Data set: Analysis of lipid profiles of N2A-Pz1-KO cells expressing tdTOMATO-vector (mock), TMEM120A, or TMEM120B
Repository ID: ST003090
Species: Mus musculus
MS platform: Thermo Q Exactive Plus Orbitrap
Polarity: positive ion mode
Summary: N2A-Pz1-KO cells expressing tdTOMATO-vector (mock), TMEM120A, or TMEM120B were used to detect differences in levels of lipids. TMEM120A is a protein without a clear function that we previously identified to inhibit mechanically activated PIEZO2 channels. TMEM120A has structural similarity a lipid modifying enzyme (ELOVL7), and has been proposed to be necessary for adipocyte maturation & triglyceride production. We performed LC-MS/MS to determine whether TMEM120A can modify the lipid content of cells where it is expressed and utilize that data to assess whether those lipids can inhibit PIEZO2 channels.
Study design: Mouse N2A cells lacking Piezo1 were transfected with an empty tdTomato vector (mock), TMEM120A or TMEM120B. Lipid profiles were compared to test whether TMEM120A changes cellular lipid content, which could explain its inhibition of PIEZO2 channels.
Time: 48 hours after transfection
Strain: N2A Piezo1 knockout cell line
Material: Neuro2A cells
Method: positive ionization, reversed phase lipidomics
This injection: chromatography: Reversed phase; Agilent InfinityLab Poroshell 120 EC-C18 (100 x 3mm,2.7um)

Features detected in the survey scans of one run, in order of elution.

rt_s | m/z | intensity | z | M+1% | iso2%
606 | 498.276 | 5.0e5 | 1 | 35 | -
606 | 774.593 | 2.4e5 | - | - | -
606 | 464.313 | 2.3e5 | 1 | 36 | -
606 | 337.271 | 2.2e5 | - | - | -
607 | 427.303 | 5.6e5 | - | - | -
607 | 512.292 | 5.1e5 | - | - | -
607 | 405.321 | 3.0e5 | 1 | 29 | -
608 | 681.360 | 2.5e5 | - | - | -
609 | 339.250 | 3.0e5 | - | - | -
609 | 298.282 | 1.9e5 | - | - | -
610 | 466.329 | 1.7e6 | 1 | 26 | -
610 | 496.420 | 1.1e6 | 1 | 29 | -
610 | 255.231 | 9.2e5 | 1 | 19 | -
610 | 425.302 | 5.3e5 | 1 | 28 | -
610 | 550.288 | 3.8e5 | 1 | 30 | -
610 | 277.213 | 3.5e5 | - | - | -
610 | 730.567 | 3.1e5 | 1 | 42 | -
610 | 488.311 | 2.4e5 | - | - | -
611 | 697.362 | 5.0e5 | 1 | 44 | -
611 | 710.394 | 4.5e5 | 1 | 44 | -
611 | 697.337 | 4.0e5 | 1 | 35 | -
611 | 668.347 | 3.9e5 | - | - | -
611 | 675.261 | 3.0e5 | 1 | 44 | -
611 | 319.263 | 2.7e5 | - | - | -
611 | 317.268 | 2.2e5 | - | - | -
611 | 272.258 | 7.5e5 | 1 | 18 | -
611 | 300.289 | 6.6e5 | - | - | -
611 | 420.310 | 6.1e5 | 1 | 31 | -
611 | 425.266 | 4.1e5 | 1 | 34 | -
611 | 337.273 | 2.6e5 | - | - | -
611 | 674.462 | 1.8e5 | 1 | 44 | -
612 | 682.465 | 8.0e5 | 1 | 39 | -
612 | 680.449 | 6.2e5 | 1 | 42 | -
612 | 596.355 | 2.5e5 | - | - | -
613 | 401.266 | 1.4e6 | 1 | 25 | -
613 | 257.190 | 3.7e5 | - | - | -
614 | 396.310 | 1.8e6 | 1 | 26 | -
614 | 411.308 | 2.9e5 | 1 | 27 | -
615 | 379.284 | 7.3e5 | - | - | -
615 | 372.310 | 6.4e5 | 1 | 23 | -
615 | 686.541 | 3.9e5 | 1 | 39 | -
615 | 311.255 | 3.3e5 | - | - | -
615 | 427.389 | 2.7e5 | 1 | 34 | -
615 | 309.276 | 2.3e5 | - | - | -
616 | 452.394 | 1.0e6 | 1 | 27 | -
616 | 377.266 | 5.4e5 | - | - | -
616 | 306.300 | 3.4e5 | - | - | -
616 | 355.284 | 2.6e5 | - | - | -
616 | 424.342 | 2.0e5 | - | - | -
616 | 406.352 | 2.0e5 | - | - | -
616 | 799.515 | 1.8e5 | - | - | -
617 | 496.376 | 7.6e5 | 1 | 30 | -
617 | 636.459 | 2.3e5 | 1 | 43 | -
617 | 636.423 | 2.0e5 | - | - | -
617 | 566.345 | 2.0e5 | - | - | -
617 | 556.339 | 7.5e5 | 1 | 34 | -
617 | 287.236 | 7.3e5 | 1 | 25 | -
617 | 289.273 | 4.6e5 | - | - | -
617 | 640.454 | 3.3e5 | 1 | 36 | -
617 | 554.344 | 2.7e5 | - | - | -
617 | 269.226 | 2.5e5 | - | - | -
617 | 347.294 | 2.4e5 | 1 | 34 | -
618 | 562.326 | 3.8e5 | 1 | 27 | -
618 | 628.355 | 3.3e5 | 1 | 31 | -
618 | 631.330 | 2.6e5 | - | - | -
618 | 466.425 | 2.0e5 | - | - | -
618 | 267.229 | 1.8e5 | - | - | -
619 | 574.386 | 3.8e5 | - | - | -
619 | 295.263 | 2.8e5 | - | - | -
619 | 694.428 | 1.9e5 | - | - | -
619 | 375.310 | 1.8e5 | - | - | -
619 | 408.332 | 1.7e5 | - | - | -
620 | 278.245 | 1.1e6 | 1 | 19 | -
620 | 642.514 | 4.6e5 | 1 | 41 | -
620 | 798.512 | 3.5e5 | - | - | -
620 | 307.227 | 3.4e5 | - | - | -
620 | 662.402 | 2.8e5 | 1 | 35 | -
620 | 301.321 | 2.2e5 | - | - | -
621 | 357.383 | 2.9e5 | - | - | -
621 | 400.378 | 1.8e5 | - | - | -
622 | 305.247 | 3.8e5 | - | - | -
622 | 583.385 | 2.1e5 | - | - | -
622 | 371.399 | 1.8e5 | - | - | -
622 | 409.371 | 1.7e5 | - | - | -
623 | 580.360 | 4.1e5 | 1 | 33 | -
623 | 330.300 | 3.3e5 | 1 | 23 | -
624 | 650.438 | 3.0e5 | - | - | -
625 | 408.368 | 7.3e5 | - | - | -
625 | 664.454 | 4.9e5 | 1 | 43 | -
625 | 271.205 | 4.9e5 | 1 | 26 | -
625 | 706.465 | 2.0e5 | 1 | 46 | -
626 | 598.488 | 5.5e5 | 1 | 33 | -
626 | 694.465 | 4.7e5 | 1 | 41 | -
626 | 708.480 | 3.9e5 | 1 | 46 | -
626 | 326.305 | 2.6e5 | - | - | -
627 | 718.462 | 9.6e5 | 1 | 45 | 10
627 | 344.261 | 4.8e5 | 1 | 24 | -
627 | 321.242 | 3.7e5 | 1 | 26 | -
627 | 554.321 | 3.6e5 | 1 | 33 | -
627 | 526.288 | 3.0e5 | 1 | 29 | -
627 | 367.320 | 2.8e5 | - | - | -
627 | 445.400 | 2.1e5 | - | - | -
627 | 662.438 | 1.9e5 | 1 | 38 | -
627 | 520.340 | 3.0e5 | 1 | 36 | -
628 | 422.326 | 5.0e5 | 1 | 28 | -
628 | 654.470 | 2.0e5 | 1 | 43 | -
629 | 427.303 | 7.9e5 | 1 | 23 | -
629 | 427.282 | 3.1e5 | - | - | -
629 | 435.347 | 2.3e5 | - | - | -
630 | 621.310 | 2.2e5 | 1 | 44 | -
631 | 554.462 | 6.0e5 | 1 | 31 | -
631 | 422.347 | 4.8e5 | 1 | 23 | -
631 | 465.378 | 3.4e5 | 1 | 26 | -
631 | 405.321 | 3.1e5 | 1 | 29 | -
631 | 788.608 | 2.1e5 | 1 | 46 | -
631 | 620.392 | 2.0e5 | 1 | 39 | -
632 | 487.360 | 1.1e6 | 1 | 30 | -
632 | 482.405 | 4.4e5 | 1 | 25 | -
632 | 725.520 | 2.5e5 | 2 | 68 | -
632 | 320.258 | 9.0e5 | 1 | 24 | -
632 | 353.229 | 5.0e5 | - | - | -
632 | 703.507 | 3.1e5 | 2 | 65 | -
632 | 301.213 | 1.8e5 | - | - | -
633 | 348.274 | 1.5e6 | 1 | 20 | -
633 | 337.271 | 5.5e5 | 1 | 23 | -
633 | 245.226 | 1.8e5 | - | - | -
634 | 376.342 | 5.0e5 | 1 | 24 | -
634 | 296.258 | 3.9e5 | 1 | 25 | -
634 | 332.315 | 2.9e5 | - | - | -
634 | 239.237 | 2.1e5 | - | - | -
634 | 683.542 | 1.8e5 | 1 | 47 | -
634 | 321.242 | 1.8e5 | - | - | -
635 | 327.337 | 5.0e5 | - | - | -
635 | 681.494 | 3.7e5 | 2 | 62 | -
635 | 369.240 | 3.3e5 | - | - | -
635 | 374.307 | 2.6e5 | 1 | 31 | 48
636 | 552.303 | 6.6e5 | 1 | 28 | -
636 | 744.478 | 4.3e5 | 1 | 41 | -
636 | 315.289 | 4.1e5 | 1 | 22 | -
636 | 379.262 | 3.4e5 | 1 | 21 | -
636 | 325.213 | 3.0e5 | - | - | -
636 | 628.194 | 2.3e5 | 1 | 49 | -
636 | 668.449 | 1.8e5 | 1 | 55 | -
637 | 744.582 | 2.2e5 | 1 | 43 | -
637 | 1015.671 | 2.0e5 | 1 | 64 | -
637 | 304.261 | 1.6e6 | 1 | 19 | -
637 | 283.274 | 6.1e5 | 1 | 17 | -
637 | 690.469 | 3.0e5 | - | - | -
637 | 337.282 | 2.3e5 | - | - | -
638 | 510.436 | 5.9e5 | 1 | 37 | -
638 | 678.470 | 4.4e5 | 1 | 41 | -
638 | 558.355 | 4.4e5 | 1 | 35 | -
638 | 654.368 | 2.6e5 | 1 | 46 | -
638 | 738.461 | 2.2e5 | - | - | -
639 | 659.481 | 3.8e5 | 2 | 70 | -
639 | 724.446 | 2.5e5 | - | - | -
639 | 240.268 | 2.0e5 | - | - | -
639 | 666.470 | 2.0e5 | 1 | 39 | -
639 | 508.360 | 1.9e5 | - | - | -
640 | 668.486 | 2.3e5 | 1 | 42 | -
641 | 700.556 | 2.3e5 | 1 | 37 | -
642 | 637.468 | 4.1e5 | 2 | 70 | -
642 | 320.316 | 2.8e5 | - | - | -
642 | 314.305 | 3.9e5 | 1 | 21 | -
642 | 303.289 | 3.7e5 | 1 | 22 | -
642 | 401.341 | 2.4e5 | - | - | -
642 | 453.318 | 2.3e5 | - | - | -
642 | 321.279 | 2.1e5 | 1 | 33 | -
642 | 411.253 | 1.7e5 | - | - | -
643 | 538.386 | 4.5e5 | 1 | 32 | -
643 | 598.384 | 2.0e5 | - | - | -
643 | 590.441 | 1.9e5 | - | - | -
644 | 576.402 | 9.0e5 | 1 | 35 | -
644 | 466.410 | 4.8e5 | 1 | 25 | -
644 | 358.310 | 2.8e5 | 1 | 31 | -
644 | 285.221 | 1.9e5 | - | - | -
645 | 398.326 | 6.5e5 | 1 | 19 | -
645 | 403.281 | 5.4e5 | - | - | -
645 | 606.410 | 4.4e5 | 1 | 34 | -
645 | 615.455 | 3.7e5 | 2 | 65 | -
645 | 381.300 | 2.8e5 | 1 | 26 | -
645 | 325.271 | 2.6e5 | - | - | -
646 | 339.289 | 1.6e6 | 1 | 20 | -
646 | 386.325 | 1.0e6 | 1 | 25 | -
646 | 381.370 | 9.4e5 | 1 | 25 | -
646 | 364.343 | 7.1e5 | 1 | 21 | -
646 | 308.234 | 2.9e5 | - | - | -
646 | 656.530 | 2.7e5 | - | - | -
646 | 710.496 | 2.7e5 | 1 | 43 | -
646 | 405.278 | 2.4e5 | - | - | -
646 | 395.256 | 2.4e5 | - | - | -
646 | 594.376 | 2.3e5 | - | - | -
646 | 347.219 | 2.0e5 | - | - | -
647 | 265.252 | 7.7e5 | 1 | 22 | -
647 | 402.357 | 5.7e5 | 1 | 27 | -
647 | 331.224 | 3.9e5 | 1 | 18 | -
647 | 503.370 | 2.6e5 | - | - | -
647 | 307.227 | 2.0e5 | - | - | -
647 | 456.404 | 1.8e5 | - | - | -
647 | 662.402 | 1.8e5 | 1 | 44 | -
